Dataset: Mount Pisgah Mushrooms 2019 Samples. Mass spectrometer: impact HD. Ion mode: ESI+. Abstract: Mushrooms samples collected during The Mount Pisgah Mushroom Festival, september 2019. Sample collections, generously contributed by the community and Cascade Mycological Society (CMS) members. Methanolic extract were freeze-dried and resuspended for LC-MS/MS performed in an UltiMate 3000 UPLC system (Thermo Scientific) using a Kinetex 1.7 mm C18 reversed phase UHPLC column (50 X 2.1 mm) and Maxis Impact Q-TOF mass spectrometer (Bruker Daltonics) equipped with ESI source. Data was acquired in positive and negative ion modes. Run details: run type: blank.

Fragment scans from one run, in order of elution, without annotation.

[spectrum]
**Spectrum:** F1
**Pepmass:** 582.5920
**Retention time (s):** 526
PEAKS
MZ = 175.015, height = 4
MZ = 176.048, height = 9
MZ = 209.058, height = 4
MZ = 281.282, height = 26
MZ = 282.267, height = 100
MZ = 283.269, height = 31
MZ = 299.294, height = 40
MZ = 300.299, height = 12
MZ = 537.534, height = 18
MZ = 538.535, height = 12
MZ = 579.661, height = 14

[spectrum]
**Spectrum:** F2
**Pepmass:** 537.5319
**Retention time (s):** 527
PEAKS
MZ = 281.280, height = 25
MZ = 282.267, height = 100
MZ = 283.270, height = 17
MZ = 299.293, height = 22
MZ = 300.300, height = 6
MZ = 311.285, height = 5
MZ = 341.206, height = 3
MZ = 497.286, height = 3
MZ = 499.263, height = 4
MZ = 535.322, height = 3
MZ = 537.531, height = 4

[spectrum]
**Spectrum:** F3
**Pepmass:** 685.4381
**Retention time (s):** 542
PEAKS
MZ = 343.217, height = 2
MZ = 683.653, height = 2
MZ = 685.437, height = 100

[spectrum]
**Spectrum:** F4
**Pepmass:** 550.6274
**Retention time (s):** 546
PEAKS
MZ = 162.034, height = 1
MZ = 176.047, height = 1
MZ = 218.908, height = 1
MZ = 298.335, height = 4
MZ = 423.233, height = 1
MZ = 550.627, height = 100

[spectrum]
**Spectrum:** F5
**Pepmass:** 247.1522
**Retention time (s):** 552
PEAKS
MZ = 124.064, height = 100
MZ = 125.066, height = 9
MZ = 148.066, height = 23
MZ = 161.082, height = 4
MZ = 165.092, height = 13

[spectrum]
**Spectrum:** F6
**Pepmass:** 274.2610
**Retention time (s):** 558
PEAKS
MZ = 70.038, height = 6
MZ = 88.049, height = 7
MZ = 102.066, height = 4
MZ = 106.061, height = 11
MZ = 202.850, height = 2
MZ = 230.124, height = 2
MZ = 230.235, height = 2
MZ = 231.129, height = 2
MZ = 254.231, height = 4
MZ = 256.249, height = 19
MZ = 257.249, height = 3
MZ = 274.261, height = 100

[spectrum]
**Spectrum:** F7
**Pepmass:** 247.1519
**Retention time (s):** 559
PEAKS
MZ = 107.034, height = 5
MZ = 123.069, height = 3
MZ = 124.063, height = 100
MZ = 135.949, height = 10
MZ = 145.942, height = 3
MZ = 148.066, height = 32
MZ = 165.092, height = 10
MZ = 189.095, height = 3
MZ = 206.124, height = 3

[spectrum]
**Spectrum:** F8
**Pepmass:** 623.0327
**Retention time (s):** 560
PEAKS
MZ = 289.929, height = 6
MZ = 290.914, height = 4
MZ = 291.926, height = 5
MZ = 331.943, height = 11
MZ = 333.942, height = 4
MZ = 351.950, height = 7
MZ = 352.938, height = 5
MZ = 393.963, height = 12
MZ = 413.971, height = 9
MZ = 415.967, height = 6
MZ = 455.983, height = 17
MZ = 475.990, height = 17
MZ = 477.984, height = 31
MZ = 540.002, height = 76
MZ = 541.008, height = 10
MZ = 558.014, height = 25
MZ = 559.015, height = 4
MZ = 623.033, height = 100

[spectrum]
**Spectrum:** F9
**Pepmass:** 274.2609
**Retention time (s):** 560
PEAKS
MZ = 70.036, height = 6
MZ = 84.018, height = 5
MZ = 149.073, height = 5
MZ = 218.093, height = 6
MZ = 256.251, height = 14
MZ = 257.257, height = 6
MZ = 274.260, height = 100

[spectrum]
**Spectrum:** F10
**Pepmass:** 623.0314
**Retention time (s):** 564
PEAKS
MZ = 289.929, height = 7
MZ = 331.942, height = 10
MZ = 351.950, height = 6
MZ = 353.945, height = 5
MZ = 393.965, height = 13
MZ = 413.969, height = 11
MZ = 415.965, height = 11
MZ = 455.981, height = 15
MZ = 457.977, height = 6
MZ = 475.990, height = 16
MZ = 477.984, height = 37
MZ = 478.983, height = 4
MZ = 540.003, height = 85
MZ = 541.007, height = 12
MZ = 558.017, height = 25
MZ = 623.032, height = 100

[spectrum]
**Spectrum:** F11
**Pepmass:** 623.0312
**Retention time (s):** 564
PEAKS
MZ = 287.934, height = 4
MZ = 289.930, height = 7
MZ = 291.925, height = 5
MZ = 329.950, height = 5
MZ = 331.941, height = 10
MZ = 351.955, height = 6
MZ = 393.964, height = 18
MZ = 413.971, height = 9
MZ = 415.965, height = 10
MZ = 455.983, height = 17
MZ = 475.989, height = 18
MZ = 477.987, height = 37
MZ = 478.978, height = 5
MZ = 540.005, height = 82
MZ = 541.007, height = 9
MZ = 558.016, height = 27
MZ = 559.016, height = 4
MZ = 623.031, height = 100

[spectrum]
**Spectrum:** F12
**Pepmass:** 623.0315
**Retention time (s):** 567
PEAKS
MZ = 289.931, height = 4
MZ = 291.925, height = 4
MZ = 329.951, height = 4
MZ = 331.944, height = 10
MZ = 393.964, height = 20
MZ = 413.973, height = 8
MZ = 415.967, height = 11
MZ = 455.984, height = 14
MZ = 457.981, height = 5
MZ = 475.991, height = 13
MZ = 477.986, height = 27
MZ = 478.985, height = 4
MZ = 540.003, height = 88
MZ = 541.006, height = 11
MZ = 558.018, height = 20
MZ = 559.016, height = 4
MZ = 623.032, height = 100

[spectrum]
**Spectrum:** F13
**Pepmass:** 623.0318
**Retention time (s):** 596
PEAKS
MZ = 289.930, height = 6
MZ = 290.915, height = 5
MZ = 331.943, height = 11
MZ = 351.953, height = 6
MZ = 353.947, height = 4
MZ = 393.964, height = 21
MZ = 413.969, height = 11
MZ = 415.966, height = 11
MZ = 455.982, height = 14
MZ = 457.976, height = 6
MZ = 475.988, height = 16
MZ = 477.984, height = 30
MZ = 540.003, height = 76
MZ = 541.006, height = 10
MZ = 558.015, height = 27
MZ = 559.020, height = 4
MZ = 623.032, height = 100

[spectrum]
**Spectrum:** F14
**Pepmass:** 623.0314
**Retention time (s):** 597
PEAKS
MZ = 289.932, height = 6
MZ = 290.916, height = 4
MZ = 331.943, height = 11
MZ = 351.952, height = 8
MZ = 373.958, height = 4
MZ = 393.963, height = 22
MZ = 395.960, height = 4
MZ = 413.969, height = 14
MZ = 415.966, height = 15
MZ = 455.983, height = 18
MZ = 457.982, height = 4
MZ = 475.987, height = 19
MZ = 477.985, height = 34
MZ = 478.982, height = 5
MZ = 540.004, height = 93
MZ = 541.007, height = 12
MZ = 558.016, height = 34
MZ = 623.031, height = 100

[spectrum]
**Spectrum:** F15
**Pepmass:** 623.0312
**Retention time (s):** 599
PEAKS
MZ = 125.968, height = 4
MZ = 269.925, height = 4
MZ = 289.932, height = 4
MZ = 331.946, height = 9
MZ = 351.950, height = 5
MZ = 353.947, height = 4
MZ = 393.962, height = 17
MZ = 413.968, height = 12
MZ = 415.965, height = 11
MZ = 455.983, height = 18
MZ = 457.977, height = 6
MZ = 475.989, height = 20
MZ = 477.985, height = 33
MZ = 540.004, height = 76
MZ = 541.007, height = 12
MZ = 558.013, height = 26
MZ = 623.032, height = 100
